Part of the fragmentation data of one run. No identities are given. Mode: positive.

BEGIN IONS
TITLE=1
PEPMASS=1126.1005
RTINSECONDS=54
118.0667 9
132.0791 8
143.0719 5
144.0806 7
146.0616 15
159.0936 6
188.0698 100
189.0722 18
205.0954 78
206.0992 12
259.9336 5
321.9275 5
922.0115 66
923.0146 10
END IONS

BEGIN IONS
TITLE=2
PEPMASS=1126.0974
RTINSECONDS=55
144.0794 15
146.0612 10
182.9224 9
188.0683 66
205.0504 5
205.0955 100
206.1026 7
236.9493 5
247.9299 12
698.6067 5
789.9880 9
808.6575 5
922.0098 39
923.0244 16
END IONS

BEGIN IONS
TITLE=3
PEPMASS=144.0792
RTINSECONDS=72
84.9600 15
115.0545 17
115.0742 16
117.0526 11
122.0247 16
127.0546 5
144.0800 100
END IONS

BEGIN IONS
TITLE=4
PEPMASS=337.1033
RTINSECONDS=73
145.0631 5
147.0863 5
258.0196 6
259.0476 7
273.7824 6
292.1286 6
294.1061 6
295.2051 6
301.2008 10
310.1251 6
314.6624 7
334.1596 6
335.1836 10
337.1038 100
END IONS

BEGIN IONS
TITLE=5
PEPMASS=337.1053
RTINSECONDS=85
95.0838 6
116.0636 6
147.1090 7
169.0896 5
171.1442 5
203.1176 6
203.1460 6
224.9939 5
226.0767 6
248.0921 6
301.0785 7
317.0843 8
327.6685 8
337.1043 100
END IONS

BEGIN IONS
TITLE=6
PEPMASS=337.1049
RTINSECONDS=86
98.9750 10
131.0468 11
136.0667 9
159.0957 9
193.0358 12
215.1058 11
225.1228 10
230.0672 14
235.9903 11
285.0190 12
296.0885 11
327.0874 11
331.2149 9
337.1046 100
END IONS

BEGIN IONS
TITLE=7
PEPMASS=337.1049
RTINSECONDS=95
84.0758 7
110.0693 6
137.0611 8
163.0849 7
180.0285 7
200.0560 6
207.0643 6
251.1390 7
274.0334 7
278.1005 6
293.1487 9
298.1937 7
305.9646 6
337.1036 100
END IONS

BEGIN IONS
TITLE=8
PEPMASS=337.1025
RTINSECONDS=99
99.0347 6
132.0452 8
154.0474 7
166.0463 6
221.0249 9
241.0654 6
252.9769 8
268.0038 7
281.0950 8
316.1016 8
317.0551 9
330.0395 7
335.2235 9
337.1044 100
END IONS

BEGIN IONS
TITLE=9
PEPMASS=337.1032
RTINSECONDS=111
140.0733 5
158.9492 4
159.1111 5
180.0668 8
181.0676 4
213.9897 5
217.1407 5
272.1288 6
291.1203 4
292.1176 7
320.6969 5
335.1611 5
335.2029 5
337.1054 100
END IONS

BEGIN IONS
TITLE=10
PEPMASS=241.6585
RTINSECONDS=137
82.0669 29
108.0777 36
116.0706 81
151.0939 34
193.1302 30
194.0768 35
202.0880 45
212.1586 37
215.1395 35
220.1106 72
224.1418 40
239.1572 100
240.0893 37
240.1567 38
END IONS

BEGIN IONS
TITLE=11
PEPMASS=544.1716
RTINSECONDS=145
123.0678 10
124.0732 17
138.0905 83
139.0897 10
163.0845 11
316.0597 9
372.0553 12
385.0859 33
390.0631 16
403.0968 100
404.0940 16
407.0882 65
408.0941 10
544.1739 29
END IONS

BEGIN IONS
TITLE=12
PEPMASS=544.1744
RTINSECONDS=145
124.0755 15
138.0911 46
139.0931 5
168.0629 6
385.0854 14
386.0831 6
390.0664 27
391.0660 8
403.0953 100
404.0996 20
405.0916 8
407.0907 59
408.0894 10
544.1734 48
END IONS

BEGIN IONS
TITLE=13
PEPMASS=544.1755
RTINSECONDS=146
124.0758 13
138.0908 47
139.0969 5
203.0998 5
344.0553 5
385.0866 13
390.0648 21
403.0968 100
404.1006 23
405.0826 5
407.0913 51
408.0946 8
409.0912 4
544.1752 29
END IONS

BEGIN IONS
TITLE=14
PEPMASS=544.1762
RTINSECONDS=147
124.0746 19
138.0912 34
200.1420 5
203.1030 7
228.1332 7
229.1555 6
385.0838 9
390.0644 34
403.0946 100
404.0993 22
405.0886 5
407.0922 55
408.0924 8
544.1774 53
END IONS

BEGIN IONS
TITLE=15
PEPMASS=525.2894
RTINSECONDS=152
86.0978 11
133.0862 7
187.0953 7
193.1357 8
217.1558 6
228.1310 6
319.1815 6
323.0750 6
380.0998 6
385.0970 6
387.1652 7
471.2120 6
523.2701 6
525.2875 100
END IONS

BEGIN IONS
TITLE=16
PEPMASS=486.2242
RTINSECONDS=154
138.0896 7
180.0998 12
211.0967 7
225.0988 8
240.1195 8
289.1265 7
300.1589 7
317.1516 12
327.1310 9
345.1440 100
346.1514 17
349.1385 19
408.1866 15
468.2138 34
END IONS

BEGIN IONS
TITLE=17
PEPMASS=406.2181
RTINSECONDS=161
89.0586 31
124.0817 19
133.0805 17
162.0900 15
164.1049 9
166.0849 12
177.1118 25
210.1066 9
255.0680 9
313.1544 11
327.1342 10
361.1339 9
403.7101 25
406.2172 100
END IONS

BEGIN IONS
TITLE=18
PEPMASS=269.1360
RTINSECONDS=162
115.9778 8
131.0732 10
137.0445 9
137.0953 10
150.1310 12
158.1180 8
167.1403 9
175.0788 9
178.0848 7
206.0704 11
207.0662 13
243.1097 16
262.1702 11
269.1324 100
END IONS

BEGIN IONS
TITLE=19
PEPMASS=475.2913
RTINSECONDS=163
86.0957 4
120.0788 20
121.0822 3
162.0878 3
170.0530 4
219.1500 18
229.1541 100
230.1555 12
247.1440 6
334.1246 3
376.2261 5
472.2559 12
472.7502 6
473.2514 7
END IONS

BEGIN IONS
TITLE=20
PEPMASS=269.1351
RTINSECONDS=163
91.0512 10
110.0643 7
141.0726 9
148.9964 7
170.0614 10
171.1002 8
178.0656 8
226.0928 8
233.1142 7
239.1395 7
253.1203 11
264.0910 10
267.0971 12
269.1349 100
END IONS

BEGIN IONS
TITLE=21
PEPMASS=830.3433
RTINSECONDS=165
120.0811 5
121.0887 3
124.0744 10
138.0925 3
180.1011 83
181.1055 9
301.1537 3
303.1700 100
304.1742 18
403.0947 7
404.1009 3
528.1808 27
529.1816 9
830.3410 18
END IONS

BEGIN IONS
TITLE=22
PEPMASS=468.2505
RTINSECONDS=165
110.0717 31
156.0789 14
209.1126 18
211.1215 39
212.1279 14
225.1385 25
226.1432 32
269.1258 36
283.1483 14
285.1607 53
343.1686 25
344.1717 100
345.1746 27
468.2484 84
END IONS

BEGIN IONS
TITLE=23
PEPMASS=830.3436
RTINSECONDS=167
120.0808 4
124.0760 10
138.0910 5
180.1011 100
181.1043 9
301.1547 10
302.1549 3
303.1701 65
304.1724 10
403.0963 8
404.0941 2
528.1842 14
529.1838 3
830.3444 6
END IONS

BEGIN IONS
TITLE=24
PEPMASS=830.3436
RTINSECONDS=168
120.0797 4
121.0877 3
124.0755 12
138.0893 3
180.1016 100
181.1055 12
301.1548 20
302.1566 4
303.1692 58
304.1746 13
403.0941 6
528.1812 18
529.1850 7
830.3367 7
END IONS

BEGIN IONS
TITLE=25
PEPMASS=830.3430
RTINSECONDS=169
120.0803 6
124.0756 12
138.0906 6
180.1015 100
181.1054 12
301.1548 12
302.1564 4
303.1694 81
304.1714 16
385.0851 4
403.0968 13
404.1001 4
528.1793 18
529.1840 5
END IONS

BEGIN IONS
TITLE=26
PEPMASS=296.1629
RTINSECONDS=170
96.0807 20
110.0599 19
124.0744 100
125.0822 60
136.0731 24
195.0906 16
196.0982 31
209.1062 19
210.1107 15
211.1217 38
223.1217 29
224.1286 14
269.1281 15
285.1576 32
END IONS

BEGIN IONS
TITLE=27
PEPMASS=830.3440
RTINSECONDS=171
120.0795 4
124.0741 15
138.0907 6
180.1014 100
181.1036 7
301.1539 8
303.1703 63
304.1765 10
385.0895 3
391.0966 3
403.0920 14
404.0998 3
528.1798 18
529.1824 5
END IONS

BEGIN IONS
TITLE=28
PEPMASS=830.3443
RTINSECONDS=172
120.0809 6
124.0751 14
180.1012 100
181.1057 11
301.1529 7
303.1697 61
304.1786 11
385.0876 6
403.0965 12
413.0811 11
528.1817 18
529.1880 5
828.3325 11
830.3422 8
END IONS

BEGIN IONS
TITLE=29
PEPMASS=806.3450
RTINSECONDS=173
174.0570 4
209.1076 3
210.1172 6
269.1270 8
349.0853 5
391.0947 21
392.1027 8
425.1446 3
557.1761 3
558.1916 33
559.1941 14
560.2021 3
682.2753 3
806.3428 100
END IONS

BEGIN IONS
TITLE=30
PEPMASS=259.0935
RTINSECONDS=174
98.9731 6
103.0391 4
129.0682 12
134.9960 5
139.1127 4
145.0986 6
153.0913 4
177.0110 5
208.1348 6
214.1254 5
257.0551 5
259.0939 100
END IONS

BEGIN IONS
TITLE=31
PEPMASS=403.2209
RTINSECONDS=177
147.1019 6
180.1065 12
181.1012 7
194.1206 8
218.1169 26
235.1175 8
236.1312 37
237.1347 8
260.1252 10
278.1374 100
279.1407 11
303.1657 7
388.2515 8
403.2201 8
END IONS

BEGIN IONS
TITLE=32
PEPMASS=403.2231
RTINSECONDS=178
134.0933 12
174.0951 9
176.1043 12
180.0986 28
181.0958 13
192.0984 29
200.1065 9
218.1130 19
235.1203 13
236.1262 68
260.1285 13
278.1393 100
279.1418 27
303.1722 22
END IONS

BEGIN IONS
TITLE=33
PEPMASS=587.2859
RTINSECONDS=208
181.0769 11
196.0961 14
197.1112 12
239.1142 10
255.1481 11
271.1412 12
274.1399 9
299.1403 100
300.1424 20
301.1483 10
302.1234 10
332.1849 9
333.1804 20
528.2736 12
END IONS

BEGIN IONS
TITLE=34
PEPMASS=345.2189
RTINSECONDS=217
118.0675 4
133.0985 4
146.0599 13
147.0511 5
170.0603 4
172.0795 4
184.0748 7
198.1080 4
201.0690 4
206.0698 7
219.0794 8
285.1989 23
343.6841 5
345.2180 100
END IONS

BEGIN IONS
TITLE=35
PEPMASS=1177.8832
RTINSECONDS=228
161.1321 2
195.1362 3
215.1794 4
229.1954 4
243.2098 3
261.1844 3
339.2664 5
357.2785 100
358.2813 23
359.2834 3
375.2892 33
376.2926 7
749.5726 9
750.5777 5
END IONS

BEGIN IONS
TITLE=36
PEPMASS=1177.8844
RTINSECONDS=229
161.1306 2
195.1367 4
201.1605 2
215.1753 3
243.2093 6
261.1820 6
321.2522 3
339.2656 4
357.2270 3
357.2777 100
358.2835 19
375.2905 25
376.2923 4
749.5816 6
END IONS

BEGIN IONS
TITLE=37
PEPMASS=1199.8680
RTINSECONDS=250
357.2766 2
415.2820 100
416.2843 26
417.2895 2
433.2922 17
434.2956 4
807.5754 20
808.5779 10
809.5807 2
END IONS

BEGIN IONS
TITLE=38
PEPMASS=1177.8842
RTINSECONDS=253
215.1789 5
247.1682 4
321.2579 3
339.2681 7
355.2630 3
357.2785 100
358.2812 23
359.2852 4
375.2888 8
767.5789 3
783.5731 4
785.5913 35
786.5966 18
787.6020 5
END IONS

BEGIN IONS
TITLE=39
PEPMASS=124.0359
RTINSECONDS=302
84.0506 6
106.0146 11
115.9426 9
124.0364 100
END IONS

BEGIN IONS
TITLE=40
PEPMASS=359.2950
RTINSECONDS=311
95.0844 8
109.1015 7
121.1010 7
135.1160 10
149.1322 8
163.1477 12
177.1620 8
195.1371 10
209.1531 7
249.1851 10
263.1993 7
323.2739 9
341.2832 15
359.2963 100
END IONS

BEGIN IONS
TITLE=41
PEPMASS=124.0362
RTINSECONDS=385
88.0062 16
90.9510 18
124.0365 100
END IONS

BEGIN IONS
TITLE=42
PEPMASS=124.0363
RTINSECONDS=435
80.9946 59
97.0130 76
107.0532 46
124.0372 100
END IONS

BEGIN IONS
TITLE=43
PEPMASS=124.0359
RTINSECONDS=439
83.0597 34
88.0027 40
89.9480 36
97.0154 47
117.9350 25
124.0381 100
END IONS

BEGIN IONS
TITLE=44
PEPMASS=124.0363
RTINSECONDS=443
112.0364 26
124.0366 100
END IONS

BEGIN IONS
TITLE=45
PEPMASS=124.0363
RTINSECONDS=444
102.9539 30
124.0343 100
END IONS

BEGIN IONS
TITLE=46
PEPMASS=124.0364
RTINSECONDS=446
83.0584 39
124.0375 100
END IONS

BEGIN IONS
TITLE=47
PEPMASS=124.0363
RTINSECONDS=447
117.9605 10
124.0372 100
END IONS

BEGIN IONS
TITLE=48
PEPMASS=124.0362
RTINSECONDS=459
83.0600 14
124.0371 100
END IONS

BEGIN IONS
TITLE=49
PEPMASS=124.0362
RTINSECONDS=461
123.0899 13
123.9625 5
124.0143 6
124.0336 19
124.0884 100
END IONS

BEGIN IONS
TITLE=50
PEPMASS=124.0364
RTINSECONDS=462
106.0111 52
124.0352 100
END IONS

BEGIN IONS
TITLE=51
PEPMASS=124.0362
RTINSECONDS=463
83.0610 15
124.0362 100
END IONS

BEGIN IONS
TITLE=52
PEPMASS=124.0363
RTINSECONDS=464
123.0909 17
124.0359 31
124.0856 100
END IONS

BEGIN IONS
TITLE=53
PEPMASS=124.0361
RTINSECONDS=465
123.0911 29
124.0356 45
124.0548 7
124.0866 100
END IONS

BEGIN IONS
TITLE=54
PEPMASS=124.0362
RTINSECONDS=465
97.9931 17
124.0372 100
END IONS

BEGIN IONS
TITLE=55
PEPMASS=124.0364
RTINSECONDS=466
123.0732 5
123.0891 3
124.0377 27
124.0618 3
124.0868 100
END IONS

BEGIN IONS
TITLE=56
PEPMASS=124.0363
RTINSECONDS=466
118.9683 9
124.0360 100
END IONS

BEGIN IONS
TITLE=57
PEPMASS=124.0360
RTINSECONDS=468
123.0822 6
123.9945 3
124.0339 22
124.0842 100
END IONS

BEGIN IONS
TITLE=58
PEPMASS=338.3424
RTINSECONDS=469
97.0986 7
106.0639 4
110.0940 4
128.1059 4
167.1472 8
170.1533 13
212.2023 9
255.2568 4
275.0948 5
296.2894 4
303.3114 10
317.3272 4
321.3112 19
338.3440 100
END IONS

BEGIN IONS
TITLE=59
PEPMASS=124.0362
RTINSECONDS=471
123.0762 11
124.0355 16
124.0865 100
END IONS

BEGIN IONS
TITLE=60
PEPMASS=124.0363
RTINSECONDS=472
83.0586 10
95.0864 9
106.0603 9
124.0380 100
END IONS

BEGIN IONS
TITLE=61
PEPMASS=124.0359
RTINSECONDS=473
83.0605 31
124.0333 100
END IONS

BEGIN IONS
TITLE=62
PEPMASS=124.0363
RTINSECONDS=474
81.0700 11
124.0367 100
END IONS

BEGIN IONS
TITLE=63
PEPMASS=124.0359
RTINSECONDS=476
83.0590 32
107.5092 18
124.0364 100
END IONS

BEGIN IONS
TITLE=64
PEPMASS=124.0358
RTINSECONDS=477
83.0602 52
84.0435 17
115.9453 25
124.0367 100
END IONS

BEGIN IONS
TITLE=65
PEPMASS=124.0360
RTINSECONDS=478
84.0722 9
124.0374 100
END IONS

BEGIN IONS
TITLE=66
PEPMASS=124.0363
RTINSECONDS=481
123.0891 17
123.9518 3
123.9700 7
124.0364 11
124.0860 100
END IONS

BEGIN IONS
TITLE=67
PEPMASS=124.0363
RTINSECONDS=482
83.0601 30
124.0342 100
END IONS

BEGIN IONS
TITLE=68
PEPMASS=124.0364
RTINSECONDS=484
83.0590 14
124.0383 100
END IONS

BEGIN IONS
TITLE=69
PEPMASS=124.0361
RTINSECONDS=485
97.0261 44
124.0387 100
END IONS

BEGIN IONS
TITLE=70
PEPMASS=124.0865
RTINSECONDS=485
98.0117 6
124.0870 100
END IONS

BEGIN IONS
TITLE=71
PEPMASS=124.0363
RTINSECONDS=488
83.0608 100
97.0801 88
END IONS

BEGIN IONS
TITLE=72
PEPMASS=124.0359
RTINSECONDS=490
83.0608 7
124.0370 100
END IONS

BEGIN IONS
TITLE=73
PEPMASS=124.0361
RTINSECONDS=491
117.9589 38
124.0391 100
END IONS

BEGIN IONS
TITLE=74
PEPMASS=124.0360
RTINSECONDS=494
83.0647 82
115.9629 100
124.0382 68
END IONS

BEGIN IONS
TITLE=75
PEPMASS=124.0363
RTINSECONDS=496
123.1017 6
124.0097 5
124.0375 14
124.0637 3
124.0868 100
END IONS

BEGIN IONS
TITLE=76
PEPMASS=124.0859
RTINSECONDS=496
79.0006 5
117.9386 3
124.0864 100
END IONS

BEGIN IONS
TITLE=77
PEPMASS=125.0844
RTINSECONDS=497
83.0596 33
109.0646 37
125.0823 100
END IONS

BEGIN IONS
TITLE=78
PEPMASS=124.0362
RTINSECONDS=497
83.0572 40
107.0520 17
124.0371 100
END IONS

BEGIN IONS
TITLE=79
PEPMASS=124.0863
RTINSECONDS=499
106.0630 2
124.0854 100
END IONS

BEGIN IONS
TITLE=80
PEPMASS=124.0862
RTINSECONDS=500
123.0824 5
124.0378 30
124.0866 100
END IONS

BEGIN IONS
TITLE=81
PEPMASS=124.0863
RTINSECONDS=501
123.0619 2
123.0846 3
123.9640 2
124.0384 22
124.0860 100
END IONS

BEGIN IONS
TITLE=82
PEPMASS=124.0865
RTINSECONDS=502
83.0603 5
124.0859 100
END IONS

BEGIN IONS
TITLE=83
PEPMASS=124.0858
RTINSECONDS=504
83.0614 11
124.0848 100
END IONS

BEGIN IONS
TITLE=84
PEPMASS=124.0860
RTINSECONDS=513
123.0752 4
123.9669 2
124.0333 10
124.0861 100
124.1196 2
END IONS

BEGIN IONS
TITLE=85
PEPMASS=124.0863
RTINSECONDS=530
83.0566 1
124.0856 100
END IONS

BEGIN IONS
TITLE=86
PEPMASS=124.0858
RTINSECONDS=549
79.0504 2
83.0614 5
84.0451 2
124.0867 100
END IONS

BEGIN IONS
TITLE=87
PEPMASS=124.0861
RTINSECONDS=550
83.0625 3
124.0863 100
END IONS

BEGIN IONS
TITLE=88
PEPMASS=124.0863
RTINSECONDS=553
113.0421 3
124.0851 100
END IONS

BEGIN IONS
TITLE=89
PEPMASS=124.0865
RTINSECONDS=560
123.0914 11
124.0635 4
124.0866 100
END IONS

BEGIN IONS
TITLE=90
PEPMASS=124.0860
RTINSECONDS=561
123.0876 9
123.1090 3
124.0339 20
124.0858 100
END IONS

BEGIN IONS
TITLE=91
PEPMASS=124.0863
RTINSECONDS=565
83.0602 10
124.0867 100
END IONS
